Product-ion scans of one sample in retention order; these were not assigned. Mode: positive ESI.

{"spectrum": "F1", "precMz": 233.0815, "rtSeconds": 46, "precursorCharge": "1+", "ions": [[56.8965, 14], [79.9809, 23], [84.9604, 172], [102.9710, 27], [107.0861, 20], [120.9814, 48], [138.9906, 22], [139.0391, 51], [149.0592, 20], [158.9283, 47], [176.9382, 195], [186.9233, 26], [187.1501, 24], [194.9493, 78], [204.9338, 182], [214.9172, 42], [222.9443, 64], [231.0650, 43], [233.0810, 1000]]}

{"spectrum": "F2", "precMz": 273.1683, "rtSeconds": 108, "ions": [[102.9117, 31], [123.0444, 242], [172.1076, 33], [176.0090, 35], [208.9554, 57], [273.1673, 1000]]}

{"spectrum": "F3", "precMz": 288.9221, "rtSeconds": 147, "ions": [[84.9608, 122], [90.9772, 1000], [102.9705, 34], [127.0393, 33], [139.0392, 256], [163.0391, 42], [168.9068, 38], [179.0343, 43], [214.9121, 31], [220.9345, 261], [224.8976, 143], [237.9091, 119], [242.9068, 320], [260.9174, 41], [288.9259, 33]]}

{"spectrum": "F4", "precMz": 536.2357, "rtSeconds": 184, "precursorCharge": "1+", "ions": [[74.0477, 49], [80.9487, 160], [309.8833, 216], [309.9221, 154], [379.8063, 58], [411.2497, 78], [460.4007, 60], [500.2157, 84], [518.2347, 79], [536.2352, 1000]]}

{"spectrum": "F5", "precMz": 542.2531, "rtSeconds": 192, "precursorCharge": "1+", "ions": [[57.9621, 72], [61.0811, 83], [65.9258, 69], [79.0560, 74], [80.9487, 363], [82.9456, 182], [170.1772, 75], [343.7392, 82], [374.4603, 95], [428.6700, 78], [542.2515, 1000]]}

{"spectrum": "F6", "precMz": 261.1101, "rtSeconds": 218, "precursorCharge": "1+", "ions": [[57.9839, 20], [80.9484, 100], [82.9453, 44], [97.9728, 23], [149.0238, 44], [159.1059, 27], [219.0650, 36], [237.9085, 128], [255.9181, 37], [261.1091, 1000]]}

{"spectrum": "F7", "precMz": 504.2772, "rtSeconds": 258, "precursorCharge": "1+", "ions": [[80.9484, 213], [82.9454, 54], [148.0040, 1000], [310.0168, 171], [328.1431, 41], [339.8948, 33], [361.2486, 43], [486.2657, 365], [504.2733, 49]]}

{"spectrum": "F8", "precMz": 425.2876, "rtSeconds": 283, "ions": [[55.0078, 15], [56.8969, 14], [59.0500, 56], [80.9485, 188], [82.9456, 46], [90.9771, 129], [121.0625, 19], [123.0420, 116], [127.0375, 42], [129.0525, 23], [137.0577, 31], [171.0632, 56], [173.0783, 24], [177.0889, 18], [179.0676, 24], [181.0841, 20], [193.0835, 18], [195.0986, 21], [200.0916, 18], [215.0892, 274], [220.9353, 53], [221.1158, 21], [237.1104, 50], [288.9209, 37], [295.1519, 26], [321.2380, 22], [397.4395, 19], [425.2881, 1000]]}

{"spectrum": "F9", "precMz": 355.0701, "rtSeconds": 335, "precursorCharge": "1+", "ions": [[69.0706, 37], [73.0476, 164], [82.9456, 153], [83.0862, 39], [90.9772, 145], [91.0580, 1000], [93.0372, 40], [95.0860, 34], [97.1019, 46], [114.0738, 229], [123.0420, 50], [158.9642, 43], [209.0783, 37], [218.8692, 33], [268.9785, 126], [285.0100, 435], [303.0205, 240], [308.9004, 168], [331.9147, 41], [355.0703, 493]]}

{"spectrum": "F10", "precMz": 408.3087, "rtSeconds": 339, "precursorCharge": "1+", "ions": [[81.0192, 1000], [94.0269, 365], [108.0425, 84], [113.0086, 49], [122.0580, 67], [136.0735, 86], [150.0891, 135], [164.1048, 140], [178.1205, 130], [192.1361, 92], [206.1517, 115], [220.1672, 31], [221.1753, 115], [236.1622, 169], [248.1625, 69], [250.1780, 749], [266.1728, 236], [406.2926, 33]]}

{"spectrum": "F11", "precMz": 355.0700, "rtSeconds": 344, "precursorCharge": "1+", "ions": [[69.0706, 34], [73.0476, 174], [80.9485, 62], [82.9456, 577], [90.9773, 589], [91.0580, 1000], [114.0738, 223], [121.0631, 31], [121.1012, 31], [123.0419, 176], [125.0213, 39], [137.0578, 38], [158.9643, 215], [169.0611, 39], [181.0836, 72], [193.0847, 40], [209.0781, 90], [218.9195, 130], [223.0943, 43], [226.9517, 66], [267.1210, 56], [268.9789, 119], [285.0100, 383], [303.0205, 221], [308.9013, 92], [310.0746, 56], [310.1092, 43], [355.0711, 411]]}

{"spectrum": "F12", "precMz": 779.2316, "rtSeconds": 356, "ions": [[73.0476, 160], [91.0580, 1000], [92.0568, 81], [93.0551, 71], [114.0738, 204], [149.0456, 75], [167.0556, 247], [223.0637, 166], [224.0653, 102], [225.0439, 127], [225.0629, 71], [226.0431, 78], [285.0090, 187], [286.0103, 140], [287.0075, 137], [299.0611, 357], [300.0627, 313], [301.0598, 278], [302.0603, 109], [303.0220, 66], [355.0706, 227], [356.0702, 366], [357.0692, 335], [358.0684, 198], [359.0289, 177], [360.0306, 183], [361.0261, 205], [362.0248, 97], [371.1018, 80], [372.1030, 119], [373.0999, 101], [374.0957, 89], [375.0795, 80], [430.0898, 74], [431.0881, 67], [432.0885, 68]]}

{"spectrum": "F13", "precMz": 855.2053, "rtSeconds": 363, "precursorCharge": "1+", "ions": [[73.0477, 133], [91.0580, 1000], [92.0570, 125], [93.0548, 195], [114.0736, 311], [167.0559, 178], [223.0636, 95], [224.0646, 70], [225.0431, 127], [225.0627, 100], [226.9514, 81], [227.0411, 101], [285.0107, 215], [286.0082, 122], [287.0076, 247], [288.0068, 84], [299.0618, 227], [300.0623, 241], [301.0594, 288], [302.0599, 218], [303.0209, 83], [303.0564, 81], [355.0704, 167], [356.0700, 248], [357.0694, 361], [358.0683, 321], [359.0264, 103], [359.0679, 84], [361.0277, 245], [362.0278, 174], [372.1015, 107], [373.0978, 166], [375.0800, 100], [432.0875, 108], [466.9145, 76], [855.2014, 188]]}

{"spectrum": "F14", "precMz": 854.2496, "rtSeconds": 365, "ions": [[73.0475, 189], [91.0580, 1000], [92.0573, 96], [93.0547, 122], [114.0738, 264], [149.0453, 95], [167.0560, 220], [169.0526, 78], [223.0640, 69], [225.0421, 104], [225.0623, 102], [227.0400, 70], [239.0950, 68], [285.0095, 151], [286.0106, 120], [287.0072, 181], [299.0597, 194], [300.0624, 156], [301.0595, 273], [303.0209, 67], [305.0176, 99], [310.0878, 67], [310.1188, 95], [310.1503, 72], [355.0699, 228], [356.0706, 150], [357.0676, 457], [358.0692, 146], [359.0267, 127], [359.0674, 85], [360.0297, 78], [361.0281, 275], [362.0265, 114], [373.0973, 93], [375.0805, 88], [431.0863, 110]]}

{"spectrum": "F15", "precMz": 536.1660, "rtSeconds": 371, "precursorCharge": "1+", "ions": [[73.0475, 91], [91.0580, 159], [149.0450, 157], [167.0556, 353], [223.0639, 46], [225.0429, 51], [239.0950, 83], [281.0510, 113], [283.0305, 49], [299.0619, 1000], [344.9767, 121], [359.0287, 82], [415.0370, 105]]}

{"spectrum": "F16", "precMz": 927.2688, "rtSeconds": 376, "ions": [[73.0476, 109], [91.0580, 1000], [92.0567, 78], [114.0737, 189], [167.0558, 233], [168.0567, 51], [223.0642, 112], [224.0653, 60], [225.0432, 107], [239.0951, 54], [285.0099, 189], [286.0096, 139], [287.0077, 95], [299.0620, 240], [300.0623, 178], [301.0598, 135], [302.0604, 66], [303.0195, 71], [304.0201, 77], [355.0699, 274], [356.0717, 250], [357.0681, 240], [358.0688, 109], [359.0289, 216], [360.0286, 175], [361.0275, 159], [362.0276, 72], [371.1010, 82], [372.1024, 95], [373.0835, 80], [374.0827, 92], [375.0780, 62], [376.0792, 55], [429.0909, 72], [430.0923, 73], [431.0878, 54]]}

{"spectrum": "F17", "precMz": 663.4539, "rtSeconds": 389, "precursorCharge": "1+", "ions": [[57.0707, 244], [327.0781, 276], [383.1407, 478], [439.2035, 664], [495.2662, 1000], [551.3288, 425], [607.3916, 205], [663.4525, 32]]}

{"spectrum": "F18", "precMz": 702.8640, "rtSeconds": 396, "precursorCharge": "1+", "ions": [[90.9773, 458], [158.9643, 544], [226.9518, 1000], [294.9391, 44], [362.9267, 168]]}

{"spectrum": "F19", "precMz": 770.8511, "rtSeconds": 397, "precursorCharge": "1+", "ions": [[90.9772, 440], [158.9643, 545], [226.9517, 1000], [294.9389, 36], [362.9265, 159], [430.9139, 63]]}

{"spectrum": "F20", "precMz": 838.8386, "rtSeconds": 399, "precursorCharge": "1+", "ions": [[90.9772, 351], [158.9643, 538], [226.9518, 1000], [294.9383, 45], [362.9265, 197], [430.9138, 129]]}

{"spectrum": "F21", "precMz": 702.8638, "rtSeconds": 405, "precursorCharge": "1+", "ions": [[90.9772, 453], [158.9643, 593], [226.9518, 1000], [294.9388, 46], [362.9267, 169], [430.9146, 34]]}

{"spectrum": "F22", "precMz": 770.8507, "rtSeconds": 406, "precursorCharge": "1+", "ions": [[90.9772, 428], [158.9643, 531], [226.9517, 1000], [294.9390, 45], [362.9265, 166], [430.9138, 69]]}

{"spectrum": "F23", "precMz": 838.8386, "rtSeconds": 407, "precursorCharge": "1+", "ions": [[90.9772, 329], [158.9642, 468], [226.9517, 1000], [294.9384, 42], [362.9267, 178], [430.9140, 105]]}

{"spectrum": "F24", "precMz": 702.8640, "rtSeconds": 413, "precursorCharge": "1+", "ions": [[90.9772, 452], [158.9643, 547], [226.9517, 1000], [294.9392, 45], [362.9268, 144]]}

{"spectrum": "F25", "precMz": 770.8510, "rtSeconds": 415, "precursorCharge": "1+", "ions": [[90.9772, 426], [158.9642, 562], [226.9517, 1000], [294.9391, 37], [362.9266, 157], [430.9140, 64]]}

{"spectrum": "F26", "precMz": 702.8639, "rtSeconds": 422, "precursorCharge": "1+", "ions": [[90.9772, 447], [158.9642, 539], [226.9516, 1000], [294.9391, 50], [362.9265, 155], [430.9145, 32]]}

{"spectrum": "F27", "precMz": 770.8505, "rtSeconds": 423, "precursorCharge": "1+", "ions": [[90.9772, 477], [158.9642, 574], [226.9516, 1000], [294.9394, 42], [362.9266, 185], [430.9146, 73]]}

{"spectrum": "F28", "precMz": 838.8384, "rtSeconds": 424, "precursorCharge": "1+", "ions": [[90.9772, 331], [158.9642, 499], [226.9516, 1000], [294.9383, 50], [362.9268, 184], [430.9138, 106]]}

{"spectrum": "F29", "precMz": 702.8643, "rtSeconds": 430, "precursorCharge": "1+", "ions": [[90.9773, 459], [158.9643, 571], [226.9518, 1000], [294.9385, 53], [362.9265, 160], [430.9141, 33]]}

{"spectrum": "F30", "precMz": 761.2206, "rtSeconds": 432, "ions": [[73.0474, 150], [80.9485, 389], [90.9772, 610], [91.0579, 725], [93.0545, 54], [114.0739, 154], [149.0449, 169], [158.9642, 589], [167.0556, 512], [168.0553, 131], [169.0517, 105], [216.9229, 702], [221.0842, 72], [225.0427, 175], [226.0438, 65], [226.9516, 1000], [239.0951, 218], [240.0965, 164], [241.0940, 107], [281.0502, 64], [285.0110, 62], [294.9382, 52], [299.0619, 581], [300.0625, 450], [301.0592, 446], [302.0597, 221], [345.9740, 54], [352.8978, 219], [355.0700, 76], [359.0289, 141], [360.0300, 180], [361.0266, 216], [362.0273, 122], [362.9262, 91], [417.0346, 66], [420.8860, 145]]}

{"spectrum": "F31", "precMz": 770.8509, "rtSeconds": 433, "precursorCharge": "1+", "ions": [[90.9772, 482], [158.9642, 577], [226.9517, 1000], [362.9265, 179], [430.9149, 79]]}

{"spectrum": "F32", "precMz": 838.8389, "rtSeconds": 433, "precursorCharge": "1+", "ions": [[90.9772, 308], [158.9642, 483], [226.9517, 1000], [294.9402, 42], [362.9263, 192], [430.9141, 118]]}

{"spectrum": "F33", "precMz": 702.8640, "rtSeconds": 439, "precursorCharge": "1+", "ions": [[90.9772, 443], [158.9642, 538], [226.9516, 1000], [294.9389, 47], [362.9265, 147]]}

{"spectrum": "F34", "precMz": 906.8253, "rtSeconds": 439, "ions": [[73.0476, 42], [90.9772, 341], [91.0580, 185], [114.0737, 42], [158.9642, 489], [167.0557, 98], [221.0844, 32], [225.0429, 75], [226.9517, 1000], [239.0951, 125], [285.0098, 36], [294.9382, 32], [299.0621, 112], [355.0699, 119], [359.0294, 108], [362.9259, 169], [373.0804, 36], [429.0879, 70], [430.0881, 34], [430.9139, 136]]}

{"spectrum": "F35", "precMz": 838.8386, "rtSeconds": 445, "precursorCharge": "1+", "ions": [[90.9772, 352], [158.9643, 493], [226.9518, 1000], [294.9394, 36], [362.9265, 182], [430.9144, 126]]}

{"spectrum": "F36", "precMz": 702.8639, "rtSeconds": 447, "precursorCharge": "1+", "ions": [[90.9773, 460], [158.9643, 552], [226.9518, 1000], [294.9391, 47], [362.9266, 161], [430.9142, 31]]}

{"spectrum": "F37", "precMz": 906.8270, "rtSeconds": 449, "ions": [[90.9773, 383], [158.9643, 504], [216.9233, 34], [226.9517, 1000], [294.9388, 42], [310.1556, 31], [362.9270, 162], [430.9131, 125]]}

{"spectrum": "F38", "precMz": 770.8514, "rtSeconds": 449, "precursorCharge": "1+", "ions": [[90.9772, 430], [158.9643, 587], [226.9517, 1000], [294.9379, 39], [362.9266, 187], [430.9146, 65]]}

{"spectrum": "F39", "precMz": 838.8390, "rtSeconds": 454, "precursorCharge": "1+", "ions": [[90.9772, 365], [158.9642, 567], [226.9516, 1000], [294.9392, 51], [362.9264, 195], [430.9140, 118]]}

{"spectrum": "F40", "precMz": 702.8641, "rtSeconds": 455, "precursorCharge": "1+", "ions": [[90.9772, 483], [158.9642, 583], [226.9517, 1000], [294.9394, 42], [362.9264, 156]]}

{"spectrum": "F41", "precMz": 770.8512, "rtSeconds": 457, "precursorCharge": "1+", "ions": [[90.9773, 437], [158.9643, 553], [226.9518, 1000], [294.9391, 42], [362.9265, 184], [430.9156, 67]]}

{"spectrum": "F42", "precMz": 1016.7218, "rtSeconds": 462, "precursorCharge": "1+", "ions": [[64.9782, 328], [90.9771, 187], [91.9248, 95], [116.0856, 58], [158.9642, 129], [160.8360, 70], [161.1529, 58], [200.9524, 1000], [226.9514, 169], [336.9272, 89], [347.0956, 153], [365.1053, 273], [374.0001, 71], [505.4444, 64], [539.8397, 62], [785.5225, 70]]}

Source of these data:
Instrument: Q Exactive
Sample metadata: run type: blank
Project: ApoE KO additional experiments with bile acids
Keywords: Fecal, Mice, Bile acids
Accession: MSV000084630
